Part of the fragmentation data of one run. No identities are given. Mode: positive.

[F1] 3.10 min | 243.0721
Peak m/z,I
103.027,5
118.039,4
130.041,9
143.037,2
145.053,19
157.043,4
170.050,25
172.067,100
173.069,8
190.077,3
195.074,2
197.062,2
198.048,88
199.051,11
200.064,11
216.059,43
217.062,5
243.072,44

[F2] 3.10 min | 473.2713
Peak m/z,I
70.033,40
84.051,29
86.067,50
110.044,17
120.056,44
128.083,15
129.077,62
159.071,17
183.130,30
201.105,18
203.085,21
211.126,21
217.116,29
229.139,48
263.125,100
326.197,21
360.183,54
361.185,15

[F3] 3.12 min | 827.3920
Peak m/z,I
86.066,24
129.077,72
163.039,27
213.107,39
215.121,37
229.139,70
243.118,23
245.099,30
263.124,100
264.127,25
302.137,47
325.102,31
326.194,32
502.254,27
823.413,23
824.418,81
825.431,95
825.462,90

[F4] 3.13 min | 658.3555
Peak m/z,I
70.033,7
86.067,8
120.055,8
129.078,17
141.078,9
169.077,29
200.121,6
229.139,12
245.098,6
263.125,37
264.129,6
283.128,100
284.131,19
368.221,30
369.222,6
396.217,30
397.219,6
658.354,17

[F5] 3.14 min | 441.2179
Peak m/z,I
84.051,5
86.067,15
100.084,4
110.045,3
120.055,9
128.082,100
129.084,12
162.069,3
164.086,6
166.065,8
208.079,9
212.110,4
230.123,19
248.134,3
279.157,6
321.171,19
322.172,4
357.172,7

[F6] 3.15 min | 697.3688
Peak m/z,I
70.033,5
141.079,6
169.077,24
200.122,5
283.128,100
284.131,16
302.139,48
303.142,10
351.194,5
368.221,30
369.224,7
379.191,6
380.189,4
396.217,35
397.220,8
415.228,4
493.275,4
697.369,21

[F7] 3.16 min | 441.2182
Peak m/z,I
70.033,11
84.051,11
86.067,24
105.042,8
110.045,18
120.055,59
128.082,61
129.078,26
144.057,11
162.070,100
163.074,15
166.066,9
229.139,12
230.125,13
264.110,9
279.157,13
321.170,28
357.171,12

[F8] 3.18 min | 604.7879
Peak m/z,I
70.033,17
86.067,41
110.044,23
120.055,27
129.078,60
136.052,15
159.068,16
201.106,19
205.080,19
211.127,15
213.107,20
215.121,17
229.102,16
229.139,41
263.126,41
302.138,100
303.141,26
602.328,28

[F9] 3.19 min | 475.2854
Peak m/z,I
70.033,37
72.049,12
84.051,24
86.067,35
110.044,23
120.055,57
128.083,15
129.078,59
159.070,16
183.129,16
185.144,13
213.105,14
217.117,21
229.138,57
245.113,16
263.125,100
264.128,15
326.198,32

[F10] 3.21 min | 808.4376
Peak m/z,I
84.051,10
86.067,12
120.055,12
129.077,32
226.140,30
229.138,39
263.125,20
302.139,15
394.202,34
479.293,28
480.298,10
489.276,26
507.289,100
508.291,31
792.604,11
805.435,11
806.433,13
808.437,77

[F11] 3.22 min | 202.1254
Peak m/z,I
72.051,8
84.050,6
86.067,100
91.024,10
112.086,14
118.040,5
130.043,6
131.023,5
132.056,10
132.077,19
136.090,8
143.048,7
155.042,7
156.060,5
161.072,5
172.091,5
173.084,5
176.055,5

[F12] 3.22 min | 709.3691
Peak m/z,I
70.033,6
86.066,8
120.055,7
129.078,20
181.078,25
205.079,6
229.139,9
263.126,7
267.132,7
295.129,100
296.131,16
302.138,69
303.140,13
363.192,6
380.222,27
381.225,7
408.217,18
709.368,9

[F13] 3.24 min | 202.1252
Peak m/z,I
71.016,3
72.050,15
80.020,1
85.033,1
86.067,100
87.069,5
115.029,2
130.039,2
132.078,15
136.015,1
144.022,1
154.029,2
157.053,2
159.047,2
161.026,3
176.052,3
184.074,2
186.032,1

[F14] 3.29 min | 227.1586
Peak m/z,I
70.034,10
72.011,8
84.049,5
86.067,54
111.031,10
112.012,6
114.065,20
154.137,54
156.057,9
167.041,7
181.055,6
182.064,100
182.134,11
183.069,20
185.050,5
225.026,6
225.122,25
227.161,5

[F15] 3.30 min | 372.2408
Peak m/z,I
70.033,22
84.052,85
86.066,88
110.045,30
116.044,21
120.055,32
129.078,95
130.041,19
130.061,100
147.090,67
164.052,30
170.041,19
172.114,19
177.117,19
181.079,44
209.111,26
357.137,26
372.243,40

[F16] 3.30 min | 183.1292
Peak m/z,I
72.049,10
113.013,3
115.028,2
130.040,19
136.052,3
140.025,69
141.031,4
142.040,2
143.049,5
151.064,3
152.072,5
156.047,5
157.053,13
158.038,3
166.033,4
167.040,100
168.044,5
169.077,2

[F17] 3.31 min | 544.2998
Peak m/z,I
70.033,27
86.067,100
110.045,33
120.056,40
129.041,26
129.078,97
157.112,77
159.071,33
166.066,23
173.108,29
183.130,30
201.106,25
211.128,26
229.139,66
263.126,37
307.155,25
541.323,19
544.300,28

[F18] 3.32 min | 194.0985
Peak m/z,I
78.002,6
82.036,14
92.021,20
93.028,9
94.037,63
95.021,4
95.038,5
107.020,5
110.033,21
120.019,5
132.055,6
133.063,7
134.073,18
138.031,100
139.032,6
148.089,44
149.092,7
194.099,34

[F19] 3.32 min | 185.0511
Peak m/z,I
72.050,11
73.049,2
81.998,2
91.026,3
115.027,3
128.025,2
130.041,17
140.026,59
141.029,7
142.044,2
154.045,2
156.049,3
157.053,8
158.038,7
166.030,2
167.040,100
168.041,8
185.051,45

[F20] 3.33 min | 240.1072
Peak m/z,I
82.034,39
91.024,13
92.021,11
93.026,7
94.036,39
108.018,6
110.034,62
120.055,8
131.059,6
132.056,10
133.064,10
134.073,13
138.031,100
148.090,44
166.026,8
185.086,10
194.098,27
238.143,9

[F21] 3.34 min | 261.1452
Peak m/z,I
86.068,7
91.025,6
103.027,15
105.042,12
113.008,9
114.017,6
114.065,8
120.055,100
121.059,10
132.057,11
144.058,4
146.037,5
146.073,4
148.052,6
156.058,4
170.082,6
188.123,27
216.119,7

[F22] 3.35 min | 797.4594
Peak m/z,I
86.066,8
120.056,11
129.078,22
155.058,9
213.106,100
214.109,12
229.139,10
240.156,11
268.153,29
353.245,12
359.161,8
381.240,19
444.254,13
472.253,33
473.251,12
557.344,24
585.340,59
586.342,23

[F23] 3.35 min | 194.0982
Peak m/z,I
94.038,10
107.033,6
109.050,8
119.035,7
121.050,28
122.058,31
123.067,22
133.053,8
134.060,67
135.067,65
136.074,8
149.085,7
153.080,100
165.118,33
166.122,9
177.118,84
178.124,6
180.106,16

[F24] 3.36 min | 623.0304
Peak m/z,I
70.033,6
86.067,12
120.056,13
129.077,13
183.129,6
229.138,7
263.125,11
331.944,9
393.962,15
413.973,10
415.967,11
455.985,17
475.989,13
477.984,35
540.004,82
541.008,8
558.017,27
623.031,100

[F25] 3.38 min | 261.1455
Peak m/z,I
86.066,22
91.025,4
103.027,11
105.044,9
113.009,11
114.015,6
114.063,4
118.040,5
120.055,100
121.058,5
131.025,4
132.058,5
170.083,8
188.124,41
189.124,4
198.073,5
213.046,5
259.111,8

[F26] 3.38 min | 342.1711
Peak m/z,I
84.050,43
86.067,49
120.057,23
129.080,21
130.041,27
144.057,23
146.037,20
149.084,100
156.058,33
168.060,35
169.056,33
177.084,44
183.069,19
188.052,30
196.056,19
200.125,17
215.064,44
229.080,23

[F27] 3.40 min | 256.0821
Peak m/z,I
91.026,3
115.028,15
117.043,3
141.047,3
154.044,4
155.063,5
165.049,41
166.054,7
167.051,28
168.056,6
180.061,25
181.058,20
182.077,100
183.080,12
199.034,4
210.073,29
228.085,22
229.090,3

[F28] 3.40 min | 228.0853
Peak m/z,I
91.024,7
103.027,4
107.022,5
115.027,13
117.043,4
129.046,8
156.059,8
165.050,42
166.053,4
167.052,27
168.057,4
170.075,4
180.061,39
181.065,15
182.077,100
183.078,6
184.091,5
228.086,17

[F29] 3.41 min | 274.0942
Peak m/z,I
84.053,7
107.025,6
120.055,7
131.024,8
141.047,6
155.063,8
161.049,11
165.048,42
167.051,31
168.058,6
180.060,44
181.068,8
182.076,100
183.079,14
201.070,6
210.073,29
228.087,24
256.086,8

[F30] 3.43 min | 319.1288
Peak m/z,I
86.066,3
120.054,2
132.031,4
160.028,35
161.033,3
162.045,2
178.041,100
179.044,7
187.042,3
188.026,13
205.053,8
206.038,38
207.043,3
217.055,6
219.039,3
255.110,8
273.121,36
274.124,5

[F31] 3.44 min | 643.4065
Peak m/z,I
70.033,13
86.066,22
89.030,39
102.028,15
110.044,13
124.055,13
129.077,34
133.062,100
155.076,24
175.076,12
177.092,62
199.106,16
221.121,22
229.137,26
263.126,29
360.181,19
640.302,16
641.351,14

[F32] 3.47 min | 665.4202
Peak m/z,I
86.067,36
89.030,51
110.044,25
120.055,25
129.078,53
133.062,100
145.027,31
163.039,27
177.091,62
213.107,19
221.121,24
229.139,37
263.127,28
309.074,24
325.105,20
662.309,24
662.354,22
663.353,47

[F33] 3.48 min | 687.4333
Peak m/z,I
86.068,29
89.030,40
110.044,22
120.055,34
129.077,43
133.061,100
145.027,47
163.039,53
177.092,36
183.127,15
211.126,14
221.120,23
229.136,17
263.126,20
325.101,16
684.315,18
684.373,14
685.380,28

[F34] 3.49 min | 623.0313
Peak m/z,I
86.066,6
120.056,10
129.077,14
229.138,5
289.931,5
331.946,6
351.952,5
353.945,5
393.962,15
413.970,13
415.966,11
455.981,16
475.989,14
477.985,29
540.004,84
541.007,10
558.015,27
623.031,100

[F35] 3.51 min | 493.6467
Peak m/z,I
70.033,12
80.023,11
84.051,16
86.068,21
89.030,55
102.039,13
110.044,16
111.047,11
120.056,30
124.056,25
129.078,42
133.061,100
155.076,17
166.066,13
177.091,52
221.120,21
491.231,16
491.274,10

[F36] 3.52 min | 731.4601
Peak m/z,I
86.067,27
89.032,52
110.045,26
120.055,34
124.055,28
129.078,31
133.061,100
155.076,19
166.068,21
177.093,56
199.105,21
221.120,30
229.139,33
263.125,28
728.363,27
728.423,19
729.336,30
729.394,32

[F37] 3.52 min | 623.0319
Peak m/z,I
70.034,5
84.051,5
86.067,8
120.055,5
129.078,10
331.945,7
351.951,7
393.962,13
413.972,13
415.967,12
455.983,14
457.978,6
475.990,16
477.984,30
540.003,81
541.004,9
558.015,29
623.031,100

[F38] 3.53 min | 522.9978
Peak m/z,I
84.999,9
86.067,22
87.015,11
89.030,57
102.039,23
120.055,20
124.056,32
129.077,21
131.045,9
133.062,100
144.053,9
145.026,29
155.077,26
159.071,9
163.039,23
177.092,57
221.121,21
263.127,9

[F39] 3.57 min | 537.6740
Peak m/z,I
70.033,14
84.051,20
86.067,38
89.030,30
110.047,12
120.056,29
124.055,26
129.078,54
133.062,100
155.076,13
159.070,17
177.092,34
213.103,11
215.122,12
229.139,19
265.147,11
423.224,11
535.260,12

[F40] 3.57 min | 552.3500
Peak m/z,I
86.067,17
87.015,10
89.030,50
102.040,16
110.043,11
120.055,22
124.055,26
129.078,25
131.046,11
133.061,100
146.069,11
155.077,24
177.092,52
183.128,9
199.107,14
221.123,18
229.135,13
550.337,16

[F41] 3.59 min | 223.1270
Peak m/z,I
109.049,4
121.051,37
122.058,16
134.060,31
135.068,52
136.074,7
147.069,4
148.077,4
149.086,6
162.094,5
163.065,54
163.101,11
177.118,75
178.125,11
181.078,100
182.080,7
205.115,31
223.128,34

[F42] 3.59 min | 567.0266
Peak m/z,I
84.051,16
86.066,35
87.016,12
89.031,45
102.040,31
120.055,26
124.056,12
129.078,39
133.062,100
155.077,18
166.067,15
177.092,44
199.108,19
221.123,25
229.140,20
263.126,13
564.310,23
565.309,16

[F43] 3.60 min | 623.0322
Peak m/z,I
70.033,5
86.067,6
120.056,11
129.078,11
183.130,4
331.944,9
351.950,6
393.964,15
413.971,10
415.968,10
455.983,16
475.991,14
477.985,29
478.980,4
540.004,83
541.008,8
558.015,29
623.033,100

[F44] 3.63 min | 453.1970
Peak m/z,I
84.052,17
86.066,25
91.025,13
110.045,14
120.054,35
129.077,37
156.054,12
253.084,14
255.061,11
271.132,15
309.147,11
317.137,12
347.163,19
389.179,12
407.188,17
435.182,15
451.224,11
453.196,100

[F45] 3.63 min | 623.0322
Peak m/z,I
89.031,10
120.055,5
129.078,6
133.061,14
177.091,9
331.945,7
351.949,7
393.964,14
413.972,11
415.966,8
455.983,15
457.978,6
475.991,13
477.984,28
540.004,77
541.009,7
558.016,25
623.032,100

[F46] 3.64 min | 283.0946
Peak m/z,I
130.040,36
151.099,21
167.039,100
168.047,43
169.055,26
170.039,27
179.097,36
185.052,80
188.051,19
206.065,52
211.069,46
222.062,90
223.069,69
235.069,22
237.086,37
247.072,21
265.082,82
283.094,39

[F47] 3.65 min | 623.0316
Peak m/z,I
120.054,4
129.078,5
133.062,4
289.929,5
331.943,7
351.952,5
393.964,13
413.969,10
415.967,9
455.981,13
457.976,5
475.990,16
477.985,31
478.983,4
540.002,71
541.003,7
558.016,25
623.032,100

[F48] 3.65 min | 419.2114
Peak m/z,I
84.051,29
86.067,30
110.045,15
114.064,15
116.045,11
120.056,25
128.082,19
129.077,35
130.058,11
188.052,14
235.130,15
259.095,11
275.165,13
285.112,12
300.136,15
321.171,24
373.201,11
419.213,100

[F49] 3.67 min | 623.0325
Peak m/z,I
86.067,5
110.044,4
120.054,7
129.078,6
331.945,8
351.952,4
393.965,14
413.969,11
415.965,10
455.982,13
457.984,4
475.990,16
477.986,32
478.986,4
540.005,75
541.008,9
558.016,26
623.032,100

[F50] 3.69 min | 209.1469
Peak m/z,I
121.051,6
123.070,6
131.048,6
134.061,11
135.066,14
137.084,6
138.103,6
140.026,30
153.080,21
154.050,6
162.034,12
167.040,100
169.054,6
179.134,6
185.051,23
191.135,21
193.057,11
209.144,11

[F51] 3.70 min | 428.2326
Peak m/z,I
70.033,33
84.050,18
86.066,19
110.045,11
116.044,9
120.054,18
129.078,17
141.077,6
152.048,8
170.039,7
195.094,7
197.108,9
198.129,13
203.084,100
211.127,22
266.117,8
267.116,7
391.199,7

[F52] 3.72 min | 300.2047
Peak m/z,I
70.033,3
84.050,3
86.068,4
100.047,19
120.055,2
123.056,3
128.046,100
129.049,4
136.053,3
142.063,44
143.065,3
164.049,3
188.072,21
199.067,2
225.093,2
254.195,10
286.036,3
300.204,5

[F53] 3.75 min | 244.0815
Peak m/z,I
79.023,14
88.047,9
91.026,15
103.027,42
105.043,57
106.056,8
107.022,13
128.037,11
131.024,21
153.047,21
155.051,15
168.060,39
169.065,8
170.076,100
171.079,12
180.060,18
198.072,27
228.214,15

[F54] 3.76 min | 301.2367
Peak m/z,I
69.040,9
84.049,11
86.067,100
105.041,12
120.055,10
130.039,12
139.064,8
147.062,9
147.093,9
149.076,10
159.046,9
184.056,11
188.145,24
201.103,10
209.054,12
213.015,10
286.036,13
299.161,9

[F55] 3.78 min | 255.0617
Peak m/z,I
105.006,1
154.043,19
155.043,3
167.042,1
180.049,1
181.056,100
182.043,7
182.059,11
191.042,1
209.053,55
210.056,7
227.065,81
228.068,10
229.072,1
237.050,3
255.063,3

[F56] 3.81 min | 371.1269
Peak m/z,I
86.066,9
94.984,100
95.988,6
108.029,8
118.015,5
146.012,42
163.040,11
186.083,10
211.126,16
212.029,8
230.040,8
231.107,26
242.041,6
257.053,25
258.038,5
325.118,12
327.133,10
371.127,88

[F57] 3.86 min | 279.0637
Peak m/z,I
84.051,1
105.007,1
120.055,4
183.039,1
201.049,1
205.058,100
206.061,14
207.062,2
233.055,68
234.058,10
251.066,17
252.070,3
261.054,3
279.064,3

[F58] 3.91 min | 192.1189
Peak m/z,I
72.015,4
79.960,3
91.025,53
105.023,4
105.042,3
107.023,3
109.038,18
115.026,4
118.041,3
119.023,100
120.026,12
120.051,3
135.021,4
135.066,3
137.023,10
138.028,4
160.053,3
192.120,7

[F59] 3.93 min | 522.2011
Peak m/z,I
70.033,12
84.050,12
84.999,66
86.066,29
97.000,13
110.045,20
120.054,24
127.015,40
127.061,12
129.078,31
136.050,13
145.027,100
163.040,45
215.119,10
255.141,12
389.217,11
519.251,10
519.291,12

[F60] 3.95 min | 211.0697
Peak m/z,I
115.028,4
139.029,1
140.026,3
141.045,1
142.044,2
153.044,2
154.053,2
166.044,4
167.039,12
168.049,9
169.055,100
170.058,12
185.050,7
192.048,6
193.058,83
194.059,6
195.065,1
211.069,93

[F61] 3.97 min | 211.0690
Peak m/z,I
115.028,4
140.026,5
142.041,3
166.044,5
167.040,17
168.046,8
169.055,100
170.058,10
185.052,7
192.049,6
193.057,85
194.060,9
211.069,93

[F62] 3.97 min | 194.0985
Peak m/z,I
106.037,12
108.018,28
109.021,8
120.019,21
122.034,11
123.042,8
133.028,59
134.036,100
135.020,9
138.032,18
146.037,41
147.044,39
148.051,12
151.038,10
160.053,28
161.061,23
176.086,17
194.098,20

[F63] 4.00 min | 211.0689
Peak m/z,I
115.028,5
140.026,5
142.041,2
166.044,5
167.039,17
168.046,7
169.055,100
170.058,9
185.051,6
192.050,7
193.057,81
194.060,9
211.069,70

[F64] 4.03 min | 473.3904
Peak m/z,I
70.034,6
86.067,3
88.046,2
112.048,4
116.044,35
120.056,2
129.076,4
158.060,22
175.125,2
280.250,2
378.292,9
379.294,3
396.304,11
397.306,5
414.315,15
415.317,4
471.373,14
473.391,100

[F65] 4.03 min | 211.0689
Peak m/z,I
86.067,3
98.032,2
115.028,3
135.069,2
138.103,4
140.026,10
142.041,3
154.053,2
166.044,2
167.040,18
168.047,8
169.055,100
170.058,10
185.052,8
192.051,8
193.057,71
194.060,13
211.069,71

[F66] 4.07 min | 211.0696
Peak m/z,I
70.034,4
80.018,4
98.033,4
98.946,4
114.065,4
115.026,3
140.025,8
151.066,3
166.042,5
167.040,18
168.044,7
169.055,100
170.058,6
185.054,6
192.048,4
193.058,100
194.061,8
211.069,84

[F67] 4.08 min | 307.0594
Peak m/z,I
155.039,4
178.045,4
180.023,4
183.035,3
205.058,99
206.061,13
211.033,8
229.046,4
233.055,57
234.058,7
245.060,4
261.052,63
262.055,10
263.070,7
279.063,100
280.067,14
289.047,5
307.060,7

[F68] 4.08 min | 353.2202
Peak m/z,I
84.052,9
86.064,9
105.042,14
107.022,7
121.039,6
129.078,8
139.050,7
159.070,6
182.080,7
188.092,8
189.107,5
205.104,5
207.119,6
227.093,5
335.205,10
351.206,26
351.246,11
353.221,100

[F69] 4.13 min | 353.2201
Peak m/z,I
70.034,8
81.041,7
93.041,10
99.017,5
101.040,6
107.054,6
129.048,8
129.078,15
130.040,13
133.057,8
162.067,8
179.050,6
187.126,5
199.134,5
204.114,6
238.072,6
351.206,11
353.220,100

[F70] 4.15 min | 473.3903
Peak m/z,I
84.051,5
110.045,6
116.045,36
120.057,5
129.077,6
140.045,4
158.059,24
217.138,4
279.219,4
376.274,5
378.291,4
394.288,8
395.292,4
396.303,7
412.298,15
414.315,7
471.375,100
473.389,48

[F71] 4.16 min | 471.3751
Peak m/z,I
70.033,6
86.066,5
95.059,4
112.049,10
114.028,5
116.045,62
129.076,7
158.059,30
159.063,5
211.127,5
255.217,5
378.292,10
394.286,6
396.303,13
412.296,13
413.305,5
414.315,17
471.375,100

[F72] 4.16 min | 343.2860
Peak m/z,I
84.052,5
86.069,10
95.059,5
97.036,4
120.055,4
129.077,6
133.074,4
146.013,8
183.009,5
183.156,8
184.113,6
240.217,100
241.219,13
295.075,12
297.088,7
308.284,5
313.088,4
328.045,4

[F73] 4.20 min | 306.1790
Peak m/z,I
95.058,6
107.059,18
109.074,52
110.078,5
119.059,13
135.056,24
137.072,76
138.076,9
158.977,5
163.054,22
165.070,23
167.085,14
169.102,100
170.106,8
179.087,11
195.083,8
197.097,16
229.126,5

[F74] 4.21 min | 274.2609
Peak m/z,I
70.033,2
88.046,8
102.064,4
106.059,9
212.220,1
230.232,3
256.249,18
257.254,3
274.261,100

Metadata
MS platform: impact HD
Run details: extract: 50% methanol in water; run type: medium control; medium: ISP2 agar; method: C18 reversed phase, positive ESI, Q-TOF (impact HD)
Title: Amycolatopsis sp AA4 - small dataset
